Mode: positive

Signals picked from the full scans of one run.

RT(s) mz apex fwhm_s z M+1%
413 477.225 4.8e3 5 - -
413 387.205 4.6e3 3 1 22
414 546.353 2.4e4 3 1 23
414 375.249 8.5e3 8 - -
414 353.269 6.3e3 4 - -
415 104.107 1.9e4 4 1 5
415 376.318 1.1e4 6 1 21
415 281.662 1.4e4 3 2 30
415 608.323 5.4e3 3 1 36
415 400.272 4.8e3 19 - -
416 239.966 5.7e3 5 - -
416 476.368 4.6e3 3 1 30
417 165.987 6.4e3 21 - -
417 255.945 7.8e3 9 - -
417 217.107 5.2e3 5 - -
417 526.312 3.8e3 3 1 30
418 225.911 6.8e3 49 1 16
418 343.285 4.2e3 16 - -
418 272.933 3.9e3 7 - -
418 478.327 7.6e3 7 - -
418 297.239 4.1e3 4 - -
418 312.362 3.9e3 3 - -
418 309.203 9.2e3 3 1 16
419 400.377 7.3e3 3 1 24
419 125.083 4.6e3 2 - -
420 404.195 5.2e3 3 - -
420 180.110 4.8e3 3 - -
420 508.339 4.2e3 3 - -
420 308.189 3.9e3 3 - -
420 191.617 9.5e3 4 2 25
420 171.104 9.0e3 4 2 23
420 325.234 5.1e3 3 - -
420 322.225 4.0e3 3 - -
420 441.190 3.9e3 3 - -
421 101.951 8.4e3 2 - -
421 280.099 8.0e3 2 - -
421 231.910 6.4e3 3 - -
421 151.035 5.5e3 16 - -
421 541.334 8.3e3 2 - -
421 448.291 7.5e3 3 - -
